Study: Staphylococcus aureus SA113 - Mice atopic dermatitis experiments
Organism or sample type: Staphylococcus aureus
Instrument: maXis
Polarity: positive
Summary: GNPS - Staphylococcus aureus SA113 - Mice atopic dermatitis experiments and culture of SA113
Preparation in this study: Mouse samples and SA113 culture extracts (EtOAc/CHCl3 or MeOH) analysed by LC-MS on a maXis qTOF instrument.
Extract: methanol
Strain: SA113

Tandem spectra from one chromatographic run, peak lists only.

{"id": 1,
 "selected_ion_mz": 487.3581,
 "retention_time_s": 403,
 "peak_list": [[167.104, 1], [205.157, 1], [209.152, 1], [223.169, 2], [233.157, 1], [251.165, 1], [425.337, 1], [443.348, 4], [470.331, 1], [471.345, 5], [472.339, 1], [485.317, 2], [485.346, 1], [487.360, 100]]}

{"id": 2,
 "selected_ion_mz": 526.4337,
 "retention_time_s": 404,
 "peak_list": [[111.119, 18], [132.040, 20], [133.088, 63], [178.096, 20], [205.044, 20], [209.106, 19], [211.096, 18], [327.196, 35], [353.209, 22], [496.176, 21], [509.402, 98], [510.413, 18], [523.325, 23], [526.433, 100]]}

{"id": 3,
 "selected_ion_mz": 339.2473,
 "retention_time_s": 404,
 "peak_list": [[95.081, 3], [116.082, 5], [137.134, 7], [201.161, 3], [223.277, 3], [281.226, 6], [293.282, 9], [310.312, 8], [320.194, 7], [321.266, 4], [321.322, 5], [337.104, 7], [339.250, 100]]}

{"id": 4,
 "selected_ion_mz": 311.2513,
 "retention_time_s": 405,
 "peak_list": [[86.090, 3], [97.066, 4], [177.170, 4], [205.149, 4], [223.090, 2], [253.174, 3], [261.227, 5], [296.197, 3], [305.255, 4], [309.209, 5], [311.255, 100]]}

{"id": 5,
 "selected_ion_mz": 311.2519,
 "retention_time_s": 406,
 "peak_list": [[119.087, 3], [155.105, 3], [167.102, 3], [181.091, 2], [235.142, 4], [237.105, 4], [252.081, 4], [311.255, 100]]}

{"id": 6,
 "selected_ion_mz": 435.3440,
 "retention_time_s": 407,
 "peak_list": [[135.114, 18], [137.133, 18], [205.128, 21], [209.140, 17], [221.151, 21], [223.111, 18], [288.242, 18], [301.265, 20], [374.312, 25], [387.305, 18], [417.350, 33], [418.327, 27], [419.284, 19], [435.346, 100]]}

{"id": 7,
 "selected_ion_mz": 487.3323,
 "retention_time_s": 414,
 "peak_list": [[217.115, 4], [227.182, 5], [243.209, 4], [257.198, 5], [271.161, 4], [381.306, 5], [409.306, 5], [423.322, 13], [425.242, 4], [441.333, 7], [469.332, 100], [470.330, 33], [471.344, 5], [485.309, 33]]}

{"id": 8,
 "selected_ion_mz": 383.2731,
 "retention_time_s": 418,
 "peak_list": [[95.089, 4], [115.076, 3], [123.125, 3], [137.059, 4], [165.053, 3], [177.169, 2], [190.081, 2], [193.943, 3], [252.054, 3], [259.078, 3], [273.027, 32], [336.324, 3], [381.292, 2], [383.278, 100]]}

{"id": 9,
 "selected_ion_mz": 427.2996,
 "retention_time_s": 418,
 "peak_list": [[111.110, 4], [135.085, 4], [137.134, 10], [143.107, 5], [155.106, 4], [159.115, 5], [209.219, 4], [217.158, 4], [231.209, 5], [273.032, 4], [385.158, 12], [396.366, 4], [425.315, 4], [427.304, 100]]}

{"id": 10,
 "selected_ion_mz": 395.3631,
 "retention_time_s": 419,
 "peak_list": [[81.076, 8], [91.068, 7], [151.150, 7], [182.109, 6], [187.151, 8], [204.182, 6], [241.199, 7], [311.244, 6], [315.299, 7], [333.306, 7], [377.270, 6], [377.325, 13], [393.296, 8], [395.366, 100]]}

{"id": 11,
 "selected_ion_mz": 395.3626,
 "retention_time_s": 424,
 "peak_list": [[83.087, 6], [91.058, 5], [117.095, 6], [145.103, 10], [157.098, 7], [159.116, 10], [161.133, 8], [185.136, 7], [187.148, 6], [213.167, 6], [241.199, 7], [256.201, 5], [261.256, 7], [395.367, 100]]}

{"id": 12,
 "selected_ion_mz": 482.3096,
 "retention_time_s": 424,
 "peak_list": [[89.061, 62], [124.081, 13], [133.085, 52], [175.098, 17], [177.114, 23], [199.054, 13], [221.135, 13], [241.255, 21], [284.177, 13], [285.275, 15], [353.225, 15], [373.197, 12], [384.224, 13], [482.314, 100]]}

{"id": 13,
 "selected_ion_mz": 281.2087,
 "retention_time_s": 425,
 "peak_list": [[139.105, 2], [161.137, 3], [192.103, 2], [199.962, 3], [201.043, 4], [246.191, 5], [253.252, 3], [281.210, 100]]}

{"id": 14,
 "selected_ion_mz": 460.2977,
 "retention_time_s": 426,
 "peak_list": [[90.063, 26], [177.117, 36], [188.105, 18], [191.109, 16], [210.117, 16], [232.175, 17], [243.155, 17], [269.248, 16], [317.209, 18], [328.330, 16], [329.686, 21], [441.364, 18], [458.346, 22], [460.299, 100]]}

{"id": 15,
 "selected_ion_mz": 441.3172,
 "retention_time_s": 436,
 "peak_list": [[95.012, 6], [225.114, 5], [240.141, 6], [253.141, 6], [315.200, 4], [331.298, 4], [342.245, 4], [366.315, 5], [382.132, 5], [385.121, 4], [395.189, 6], [407.250, 5], [439.318, 5], [441.317, 100]]}

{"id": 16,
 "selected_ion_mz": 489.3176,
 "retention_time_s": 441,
 "peak_list": [[85.101, 14], [97.107, 11], [117.094, 14], [133.087, 12], [177.114, 23], [247.176, 14], [277.098, 11], [294.223, 14], [337.229, 10], [473.328, 13], [478.341, 13], [487.318, 11], [487.369, 23], [489.321, 100]]}

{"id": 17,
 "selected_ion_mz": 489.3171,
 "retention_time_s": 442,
 "peak_list": [[111.117, 28], [133.085, 65], [141.159, 27], [161.132, 31], [177.113, 100], [178.118, 37], [203.109, 29], [446.328, 32], [479.820, 38], [486.311, 30], [486.354, 39], [486.846, 62], [487.312, 37], [487.350, 92]]}

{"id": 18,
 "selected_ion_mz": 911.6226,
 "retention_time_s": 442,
 "peak_list": [[161.118, 1], [168.096, 1], [181.075, 1], [280.099, 1], [283.228, 1], [340.283, 1], [463.365, 1], [489.301, 1], [546.482, 4], [702.408, 1], [890.668, 1], [907.664, 2], [909.623, 1], [911.629, 100]]}

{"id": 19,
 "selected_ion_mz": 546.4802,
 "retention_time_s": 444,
 "peak_list": [[172.096, 8], [190.106, 3], [396.382, 3], [486.389, 3], [510.442, 8], [514.350, 3], [528.348, 3], [528.419, 18], [528.450, 11], [528.481, 10], [529.425, 5], [529.499, 4], [544.458, 4], [546.488, 100]]}

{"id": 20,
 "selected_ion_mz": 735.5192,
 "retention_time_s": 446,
 "peak_list": [[538.448, 1], [556.455, 5], [557.462, 2], [574.467, 6], [575.465, 2], [576.481, 1], [733.507, 1], [735.522, 100]]}

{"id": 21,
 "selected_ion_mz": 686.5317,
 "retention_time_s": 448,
 "peak_list": [[85.085, 5], [91.064, 7], [132.072, 5], [133.086, 15], [135.100, 7], [177.115, 11], [225.178, 6], [232.133, 6], [307.017, 6], [345.195, 5], [497.359, 6], [669.517, 23], [671.547, 6], [686.539, 100]]}

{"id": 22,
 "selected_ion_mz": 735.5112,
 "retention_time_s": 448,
 "peak_list": [[89.058, 1], [172.100, 1], [209.116, 1], [290.186, 1], [397.287, 1], [556.453, 3], [557.452, 1], [557.476, 1], [574.467, 4], [575.457, 1], [638.479, 1], [732.592, 1], [733.495, 2], [735.521, 100]]}

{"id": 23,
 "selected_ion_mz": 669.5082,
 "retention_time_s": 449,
 "peak_list": [[89.061, 100], [177.110, 50], [181.030, 33], [283.265, 48], [299.291, 56], [309.192, 44], [327.205, 43], [344.310, 31], [347.251, 30], [397.220, 34], [419.387, 40], [448.250, 42], [459.279, 51], [563.352, 34]]}

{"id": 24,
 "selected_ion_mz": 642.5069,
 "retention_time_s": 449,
 "peak_list": [[133.087, 11], [140.114, 4], [177.112, 7], [217.121, 4], [239.132, 4], [268.032, 4], [415.256, 3], [584.363, 3], [625.432, 4], [625.490, 22], [626.493, 4], [627.499, 6], [639.376, 4], [642.515, 100]]}

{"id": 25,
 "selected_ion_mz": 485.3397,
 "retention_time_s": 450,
 "peak_list": [[191.168, 3], [227.085, 4], [253.107, 2], [256.185, 4], [313.268, 3], [401.301, 5], [427.340, 3], [441.332, 7], [441.373, 3], [446.332, 3], [447.297, 4], [465.426, 3], [483.297, 5], [485.341, 100]]}

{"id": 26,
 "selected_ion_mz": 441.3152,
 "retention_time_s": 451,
 "peak_list": [[111.085, 4], [159.118, 6], [161.135, 6], [165.124, 3], [167.109, 4], [209.082, 4], [233.119, 4], [251.202, 3], [322.205, 4], [361.318, 8], [401.299, 17], [402.309, 10], [439.325, 4], [441.319, 100]]}

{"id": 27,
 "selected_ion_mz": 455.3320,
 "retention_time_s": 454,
 "peak_list": [[167.112, 3], [168.064, 3], [247.175, 4], [251.082, 4], [255.240, 3], [263.106, 3], [299.142, 3], [315.145, 3], [399.255, 3], [437.334, 4], [453.233, 3], [453.311, 5], [453.335, 4], [455.331, 100]]}

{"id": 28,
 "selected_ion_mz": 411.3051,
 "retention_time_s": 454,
 "peak_list": [[109.070, 3], [123.116, 3], [196.139, 3], [211.110, 2], [239.191, 3], [247.245, 4], [255.216, 2], [278.117, 2], [295.242, 2], [317.322, 3], [370.263, 3], [371.224, 6], [409.333, 3], [411.307, 100]]}

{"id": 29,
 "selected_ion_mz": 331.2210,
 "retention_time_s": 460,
 "peak_list": [[124.126, 11], [218.872, 9], [239.239, 8], [267.142, 10], [286.112, 9], [313.299, 8], [316.174, 5], [328.974, 6], [331.224, 100]]}

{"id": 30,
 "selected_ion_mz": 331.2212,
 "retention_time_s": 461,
 "peak_list": [[87.037, 8], [217.189, 6], [226.998, 2], [239.236, 10], [260.179, 6], [313.271, 5], [329.198, 11], [331.224, 100]]}

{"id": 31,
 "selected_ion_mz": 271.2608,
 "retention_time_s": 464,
 "peak_list": [[89.061, 11], [103.074, 9], [109.104, 14], [137.094, 12], [149.136, 10], [153.128, 4], [175.090, 10], [190.003, 7], [205.042, 5], [211.179, 12], [213.109, 14], [271.264, 100]]}

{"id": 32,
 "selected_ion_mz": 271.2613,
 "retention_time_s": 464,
 "peak_list": [[97.065, 7], [109.097, 9], [110.104, 4], [181.154, 8], [195.098, 8], [225.192, 8], [252.237, 7], [253.147, 11], [253.256, 5], [254.241, 7], [271.265, 100]]}

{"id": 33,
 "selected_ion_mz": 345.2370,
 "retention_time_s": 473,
 "peak_list": [[81.061, 14], [99.120, 3], [109.027, 9], [169.072, 2], [185.127, 11], [304.166, 5], [343.235, 9], [345.237, 100]]}

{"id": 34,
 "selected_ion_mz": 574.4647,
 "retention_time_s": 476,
 "peak_list": [[111.084, 5], [154.089, 10], [172.095, 9], [183.083, 5], [190.109, 15], [209.067, 5], [425.335, 5], [538.459, 8], [554.427, 5], [556.458, 100], [557.465, 21], [558.459, 12], [571.416, 5], [574.466, 83]]}

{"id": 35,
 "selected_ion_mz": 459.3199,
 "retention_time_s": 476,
 "peak_list": [[129.073, 4], [165.169, 4], [175.015, 5], [177.124, 6], [181.082, 4], [199.153, 4], [229.147, 4], [275.170, 5], [399.294, 5], [407.328, 4], [439.363, 4], [441.160, 4], [441.371, 6], [459.322, 100]]}

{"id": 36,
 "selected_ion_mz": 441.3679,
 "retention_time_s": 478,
 "peak_list": [[95.087, 5], [175.147, 4], [207.176, 7], [217.192, 4], [233.189, 5], [239.226, 3], [287.239, 3], [399.253, 12], [401.255, 4], [405.361, 3], [439.239, 4], [439.309, 7], [439.350, 7], [441.370, 100]]}

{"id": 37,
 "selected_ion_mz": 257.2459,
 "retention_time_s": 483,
 "peak_list": [[143.103, 9], [153.130, 10], [167.132, 4], [172.094, 13], [205.177, 12], [211.212, 10], [213.154, 8], [223.130, 3], [257.245, 100]]}

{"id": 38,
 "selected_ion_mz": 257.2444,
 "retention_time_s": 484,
 "peak_list": [[97.100, 10], [121.100, 7], [129.093, 11], [139.064, 6], [237.165, 6], [239.120, 8], [257.248, 100]]}

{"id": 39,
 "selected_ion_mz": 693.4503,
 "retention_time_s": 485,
 "peak_list": [[209.084, 1], [227.123, 2], [249.110, 1], [338.086, 1], [362.303, 1], [393.290, 1], [437.219, 3], [438.208, 1], [505.349, 6], [506.360, 1], [690.555, 1], [691.375, 2], [691.434, 5], [693.454, 100]]}

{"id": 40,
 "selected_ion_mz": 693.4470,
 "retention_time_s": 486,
 "peak_list": [[171.105, 4], [205.114, 4], [211.091, 5], [225.167, 6], [227.124, 4], [247.142, 5], [263.171, 4], [323.148, 4], [437.197, 5], [437.230, 5], [505.349, 9], [675.370, 4], [691.448, 4], [693.456, 100]]}

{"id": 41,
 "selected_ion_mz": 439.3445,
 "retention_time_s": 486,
 "peak_list": [[95.052, 3], [109.105, 4], [149.137, 4], [165.128, 2], [175.085, 4], [177.130, 5], [193.152, 3], [216.191, 3], [245.218, 3], [377.278, 2], [399.243, 5], [437.182, 3], [437.310, 4], [439.341, 100]]}

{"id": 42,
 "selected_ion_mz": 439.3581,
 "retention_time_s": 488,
 "peak_list": [[86.099, 2], [101.070, 2], [115.076, 2], [127.077, 2], [155.073, 3], [163.073, 2], [217.199, 3], [275.210, 2], [287.241, 3], [351.905, 3], [361.314, 2], [394.710, 2], [421.357, 2], [439.355, 100]]}

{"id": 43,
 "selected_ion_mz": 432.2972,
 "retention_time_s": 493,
 "peak_list": [[119.087, 37], [121.100, 20], [145.100, 18], [157.100, 23], [159.116, 22], [165.090, 31], [183.119, 21], [195.115, 16], [197.133, 23], [203.103, 23], [271.170, 22], [363.229, 59], [364.233, 23], [432.302, 100]]}

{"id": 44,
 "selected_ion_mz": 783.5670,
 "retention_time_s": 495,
 "peak_list": [[393.296, 100], [394.300, 25], [395.303, 4], [413.265, 43], [414.268, 13], [415.271, 3]]}

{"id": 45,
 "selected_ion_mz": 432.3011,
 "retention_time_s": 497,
 "peak_list": [[105.068, 28], [147.082, 18], [159.115, 20], [165.092, 28], [169.102, 18], [171.116, 22], [183.116, 18], [197.131, 18], [198.145, 25], [210.140, 18], [271.161, 25], [338.224, 18], [363.233, 42], [432.299, 100]]}

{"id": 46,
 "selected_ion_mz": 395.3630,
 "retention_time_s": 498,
 "peak_list": [[93.072, 84], [119.085, 74], [131.084, 99], [133.111, 93], [139.149, 70], [145.099, 75], [151.028, 57], [157.103, 51], [175.148, 54], [185.132, 57], [237.111, 48], [241.194, 95], [275.278, 83], [393.301, 100]]}

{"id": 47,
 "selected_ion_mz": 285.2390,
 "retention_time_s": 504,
 "peak_list": [[109.106, 91], [169.072, 78], [191.181, 55], [231.143, 45], [243.138, 92], [249.740, 28], [268.309, 55], [283.114, 72], [283.229, 100]]}

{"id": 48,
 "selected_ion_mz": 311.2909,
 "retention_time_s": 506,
 "peak_list": [[111.080, 6], [115.064, 9], [137.055, 6], [177.089, 7], [181.074, 7], [253.178, 7], [269.274, 10], [272.265, 4], [311.294, 100]]}

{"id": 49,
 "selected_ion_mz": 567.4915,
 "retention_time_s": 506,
 "peak_list": [[95.086, 14], [123.119, 7], [137.131, 9], [151.151, 5], [205.191, 6], [243.209, 4], [310.301, 8], [325.280, 5], [341.269, 100], [342.276, 15], [399.336, 5], [512.441, 6], [565.466, 5], [567.500, 41]]}

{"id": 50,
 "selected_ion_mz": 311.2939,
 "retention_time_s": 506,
 "peak_list": [[97.062, 7], [171.138, 7], [181.083, 4], [195.108, 6], [211.131, 6], [269.282, 17], [270.293, 8], [275.196, 7], [287.043, 8], [294.322, 7], [309.084, 6], [309.136, 8], [309.170, 6], [311.296, 100]]}

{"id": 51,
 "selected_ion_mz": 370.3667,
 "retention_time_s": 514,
 "peak_list": [[80.048, 5], [83.084, 7], [163.151, 5], [195.176, 4], [221.141, 6], [289.272, 5], [296.333, 6], [326.316, 4], [327.351, 4], [351.134, 4], [351.325, 4], [357.064, 5], [368.418, 21], [370.366, 100]]}

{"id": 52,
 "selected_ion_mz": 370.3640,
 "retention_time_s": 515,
 "peak_list": [[95.085, 7], [111.117, 7], [115.076, 4], [124.129, 4], [128.099, 5], [139.108, 4], [195.172, 5], [311.165, 6], [336.329, 4], [357.065, 5], [368.180, 7], [368.231, 5], [368.415, 6], [370.369, 100]]}

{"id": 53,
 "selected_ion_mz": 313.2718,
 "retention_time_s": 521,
 "peak_list": [[109.094, 9], [123.027, 6], [169.053, 11], [239.238, 6], [261.232, 4], [275.085, 7], [278.227, 8], [296.222, 5], [303.107, 6], [311.277, 5], [313.275, 100]]}

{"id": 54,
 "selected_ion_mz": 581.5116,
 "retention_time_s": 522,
 "peak_list": [[95.086, 7], [109.103, 4], [111.112, 3], [161.132, 3], [207.208, 3], [225.220, 3], [299.261, 5], [300.270, 4], [337.271, 4], [341.268, 100], [342.273, 18], [343.281, 4], [579.497, 26], [581.513, 45]]}

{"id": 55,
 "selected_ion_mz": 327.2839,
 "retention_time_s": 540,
 "peak_list": [[95.087, 100], [99.079, 46], [197.083, 48], [251.163, 36], [257.188, 64], [269.131, 20], [289.275, 46], [294.793, 16], [308.188, 67], [325.082, 36], [325.336, 84]]}

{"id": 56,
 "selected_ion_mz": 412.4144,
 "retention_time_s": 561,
 "peak_list": [[100.077, 33], [107.089, 15], [111.116, 24], [177.163, 18], [209.195, 23], [235.139, 17], [251.127, 23], [253.106, 15], [275.226, 17], [289.292, 19], [368.377, 15], [394.389, 15], [395.410, 13], [412.411, 100]]}

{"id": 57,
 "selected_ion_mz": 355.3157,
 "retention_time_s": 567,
 "peak_list": [[155.993, 55], [296.176, 56], [298.292, 38], [320.277, 100]]}
